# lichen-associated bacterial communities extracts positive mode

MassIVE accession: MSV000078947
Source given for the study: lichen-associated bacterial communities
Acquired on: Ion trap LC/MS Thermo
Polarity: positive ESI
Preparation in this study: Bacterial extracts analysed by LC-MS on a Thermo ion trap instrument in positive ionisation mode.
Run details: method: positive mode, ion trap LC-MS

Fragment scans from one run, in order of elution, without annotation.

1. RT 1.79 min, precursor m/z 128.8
strong (>30%): 110.8
medium (5-30%): 100.9 129.0

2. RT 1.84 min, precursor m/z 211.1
strong (>30%): 183.0 192.9
medium (5-30%): 69.9 71.0 85.9 110.9 126.9 128.2 138.1 155.1 167.0 169.0 175.0 194.0

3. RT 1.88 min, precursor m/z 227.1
strong (>30%): 86.0 180.9 199.0 209.0
medium (5-30%): 100.0 131.3 136.0 152.8 171.0 175.8 182.0 184.8 190.9 213.0

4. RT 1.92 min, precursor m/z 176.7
strong (>30%): 158.9 176.8
medium (5-30%): 135.0 148.9 157.9

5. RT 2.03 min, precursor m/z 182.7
strong (>30%): 159.6
medium (5-30%): 128.8 141.8 158.5 182.7
weak (<5%): 111.0 155.1 177.6

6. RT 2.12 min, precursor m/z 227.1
strong (>30%): 85.9 181.1 199.1 209.0
medium (5-30%): 100.0 135.5 153.0 154.9 182.1 191.1 198.4 208.1 209.9 226.9

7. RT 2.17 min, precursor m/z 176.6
strong (>30%): 158.9 176.8
medium (5-30%): 134.9 149.0 157.9

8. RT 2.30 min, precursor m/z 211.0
strong (>30%): 183.0 193.0
medium (5-30%): 70.0 71.0 85.9 126.9 138.1 154.9 169.7 175.1
weak (<5%): 140.8 192.2

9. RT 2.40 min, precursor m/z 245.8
strong (>30%): 120.0 228.9
medium (5-30%): 70.1 132.9 188.9 200.0 201.4 204.7 212.4 217.1 218.4 227.0 234.5
weak (<5%): 227.8

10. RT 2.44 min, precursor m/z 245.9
strong (>30%): 120.1 228.9
medium (5-30%): 69.9 150.8 199.8 208.8 217.0 228.0 231.8 236.7 245.6 246.3
weak (<5%): 201.1 202.0

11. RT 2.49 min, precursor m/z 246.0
strong (>30%): 70.0 120.0 217.1 228.9
medium (5-30%): 121.1 128.8 191.5 198.8 199.8 201.4 209.0 227.1 230.9 244.3

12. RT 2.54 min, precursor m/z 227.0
strong (>30%): 85.8 181.0 199.0 209.0
medium (5-30%): 96.3 100.1 153.0 154.1 158.7 182.0 208.0 210.2 225.1 227.2

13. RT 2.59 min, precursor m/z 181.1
strong (>30%): 153.0 157.6
medium (5-30%): 86.2 95.9 107.1 135.1 139.9 163.1 164.0 180.8
weak (<5%): 120.9 129.9

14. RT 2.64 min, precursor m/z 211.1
strong (>30%): 183.0 193.0
medium (5-30%): 70.0 85.9 126.8 138.0 146.9 155.0 175.1 194.1
weak (<5%): 71.1 128.8 157.0 165.1

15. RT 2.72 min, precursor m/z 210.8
strong (>30%): 86.0 183.1 193.0
medium (5-30%): 70.0 105.0 126.9 128.8 138.0 147.0 154.9 166.1 174.8 182.1 191.6

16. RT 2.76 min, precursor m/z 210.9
strong (>30%): 183.0 193.0
medium (5-30%): 70.0 86.0 111.0 126.9 128.8 141.0 146.9 155.0 165.4 175.0 184.8 194.1

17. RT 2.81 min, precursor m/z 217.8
strong (>30%): 200.9
medium (5-30%): 117.8 146.8 148.9 159.3 160.7 173.9 189.0 189.9 190.7 193.6 194.9 199.0 200.2

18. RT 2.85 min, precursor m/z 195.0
strong (>30%): 138.1
medium (5-30%): 70.0 139.0 139.8 149.1 152.0 165.6 169.8 177.2
weak (<5%): 166.6

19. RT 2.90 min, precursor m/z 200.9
strong (>30%): 128.8
medium (5-30%): 110.8 146.6 183.0

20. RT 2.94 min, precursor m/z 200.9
strong (>30%): 128.8
medium (5-30%): 110.9 128.0 146.8 182.9

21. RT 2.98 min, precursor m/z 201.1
strong (>30%): 128.8 182.9
medium (5-30%): 110.8 127.9 146.8

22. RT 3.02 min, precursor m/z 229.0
strong (>30%): 128.8 146.8 210.9
medium (5-30%): 82.8 110.9 140.8 193.0 210.1
weak (<5%): 70.9

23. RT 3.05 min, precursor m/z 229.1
strong (>30%): 128.8 146.8 210.9
medium (5-30%): 100.9 110.8 128.0 140.2 140.9 192.9
weak (<5%): 70.9

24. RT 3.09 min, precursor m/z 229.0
strong (>30%): 128.8 146.8 210.9
medium (5-30%): 110.8 140.9 192.8 210.0
weak (<5%): 70.9

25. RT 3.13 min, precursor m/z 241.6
strong (>30%): 212.9 223.0 226.7
medium (5-30%): 142.5 172.0 190.9 204.9 218.4 227.6 231.5 233.1 236.3 238.0 239.7

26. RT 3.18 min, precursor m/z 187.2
strong (>30%): 114.8 128.9 146.7 154.9 163.7 172.8 181.7 186.9
medium (5-30%): 140.9 142.9 145.8 159.7 169.8 180.9

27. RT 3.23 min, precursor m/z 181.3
strong (>30%): 95.9 153.1 157.3
medium (5-30%): 86.1 97.0 135.1 138.9 139.8 153.9 155.5 162.5 163.1 163.9 165.0

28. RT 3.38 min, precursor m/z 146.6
strong (>30%): 128.0 128.8 134.7
medium (5-30%): 86.1 96.9 100.0 119.0 135.8 136.9 141.3 142.2 143.4 146.7
weak (<5%): 105.7

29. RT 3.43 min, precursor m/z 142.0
strong (>30%): 43.9
medium (5-30%): 42.9 57.9 60.0 84.0 85.2 98.8 112.7
weak (<5%): 68.1

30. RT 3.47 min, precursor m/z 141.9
strong (>30%): 43.9
medium (5-30%): 58.2 84.0 85.7 98.8 131.5
weak (<5%): 112.9

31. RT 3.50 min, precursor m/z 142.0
strong (>30%): 44.0
medium (5-30%): 84.0 85.2 99.0 113.7 124.1
weak (<5%): 85.9 131.7

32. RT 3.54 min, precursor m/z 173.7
strong (>30%): 128.8 130.7 140.7 141.9 146.7 159.7
medium (5-30%): 89.9 113.5 142.9 145.8 148.5 154.8 155.9 167.5

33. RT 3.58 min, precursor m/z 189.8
strong (>30%): 90.1 118.2 126.9 130.1 145.0 157.9 172.4 173.6 174.4 175.4 179.3 188.3 189.9
medium (5-30%): 154.6

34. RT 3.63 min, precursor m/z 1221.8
strong (>30%): 990.1 1090.0
medium (5-30%): 532.8 655.0 666.2 766.1 766.8 778.2 855.7 866.3 878.1 890.0 978.0 1221.9

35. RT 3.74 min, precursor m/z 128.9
strong (>30%): 100.9 110.9
medium (5-30%): 43.9 83.8 109.9
weak (<5%): 72.3

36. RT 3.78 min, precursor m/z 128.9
strong (>30%): 101.0 110.8
medium (5-30%): 43.9 72.5 83.9 100.3 125.6 128.9
weak (<5%): 70.1 86.6

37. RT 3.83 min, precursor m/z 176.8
strong (>30%): 159.0 176.8
medium (5-30%): 104.0 116.0 121.0 149.0
weak (<5%): 135.0

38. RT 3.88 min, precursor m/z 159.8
strong (>30%): 142.0
medium (5-30%): 73.0 96.9 116.9 131.0 131.8 140.8 159.7
weak (<5%): 63.0 81.0 116.1 134.8 142.7 146.7

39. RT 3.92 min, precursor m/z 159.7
strong (>30%): 131.0 142.0 159.4
medium (5-30%): 88.7 96.9 117.1 124.6 128.8 141.0 142.8 146.7 148.1 149.0 149.8

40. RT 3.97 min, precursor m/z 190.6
strong (>30%): 70.8 131.1 149.0 158.9 160.9 166.7 173.0
medium (5-30%): 96.8 121.0 132.8 145.9 157.7 176.8 189.1

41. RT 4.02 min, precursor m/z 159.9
strong (>30%): 141.9 159.6
medium (5-30%): 71.8 88.7 96.8 105.2 115.0 128.9 130.8 135.8 140.9 146.5 148.8

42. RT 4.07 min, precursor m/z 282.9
strong (>30%): 225.7 226.9 236.7 254.8 259.7 265.0 283.1
medium (5-30%): 93.0 208.9 218.2 229.1 233.2 267.5 272.8

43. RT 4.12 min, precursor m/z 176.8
strong (>30%): 158.9 176.8
medium (5-30%): 103.8 116.0 119.7 135.0 149.0 158.3
weak (<5%): 121.2 165.7

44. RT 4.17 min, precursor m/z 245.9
strong (>30%): 228.9
medium (5-30%): 120.0 121.1 217.1 221.6
weak (<5%): 69.9 217.9

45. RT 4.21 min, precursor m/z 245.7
strong (>30%): 120.1 216.8 228.9
medium (5-30%): 69.9 71.0 92.8 132.8 154.3 163.0 201.0 203.1 217.6 218.2 226.8

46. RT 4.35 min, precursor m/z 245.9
strong (>30%): 120.0 229.0
medium (5-30%): 69.9 145.0 198.1 217.0 217.8 227.3 228.3
weak (<5%): 222.7 234.3

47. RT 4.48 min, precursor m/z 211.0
strong (>30%): 183.0 193.0
medium (5-30%): 70.0 85.9 126.9 137.9 155.0 175.2 194.1
weak (<5%): 70.8 131.0 147.1

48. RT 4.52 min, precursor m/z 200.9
strong (>30%): 128.8 182.9
medium (5-30%): 110.8 146.8
weak (<5%): 101.0

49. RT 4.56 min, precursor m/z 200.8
strong (>30%): 128.8
medium (5-30%): 110.9 127.9 146.8 182.9

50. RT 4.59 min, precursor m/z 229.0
strong (>30%): 128.8 146.8 210.8
medium (5-30%): 101.0 140.9 192.9
weak (<5%): 229.1

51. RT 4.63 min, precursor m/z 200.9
strong (>30%): 128.8
medium (5-30%): 110.8 146.7 182.9

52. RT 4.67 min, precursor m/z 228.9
strong (>30%): 128.8 146.8 210.9
medium (5-30%): 140.9 193.0 210.2
weak (<5%): 110.9 128.0 228.6

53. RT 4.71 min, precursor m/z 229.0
strong (>30%): 128.8 146.8 210.9
medium (5-30%): 100.9 110.9 127.1 140.8 192.9
weak (<5%): 82.9

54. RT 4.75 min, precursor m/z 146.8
strong (>30%): 128.8
medium (5-30%): 103.4 127.8 129.6 135.4 136.8 146.7
weak (<5%): 119.5

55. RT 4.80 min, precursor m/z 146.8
strong (>30%): 128.9 147.0
medium (5-30%): 81.1 96.8 118.9 128.3 130.0 134.8
weak (<5%): 118.0 127.1

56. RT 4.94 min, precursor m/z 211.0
strong (>30%): 183.0 193.0
medium (5-30%): 70.0 85.9 108.8 127.0 128.8 133.0 138.1 146.9 165.0 175.0 192.2 194.0

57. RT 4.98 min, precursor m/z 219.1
strong (>30%): 203.1
medium (5-30%): 200.2 201.0 202.4 204.0 218.9
weak (<5%): 120.8

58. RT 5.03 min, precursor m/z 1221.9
strong (>30%): 990.0 1090.0
medium (5-30%): 557.9 658.3 777.9 866.0 877.9 890.1 970.0 978.1 1089.4 1122.9 1221.8
weak (<5%): 766.0

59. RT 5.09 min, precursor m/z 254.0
strong (>30%): 230.4
medium (5-30%): 197.0 198.0 211.7 212.8 218.0 225.3 226.2 228.6 232.4 235.0 237.0 247.4 253.7

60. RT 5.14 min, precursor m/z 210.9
strong (>30%): 183.0 193.0
medium (5-30%): 70.0 70.9 85.8 110.9 126.8 128.7 138.2 147.2 155.1 165.0 175.1 194.1
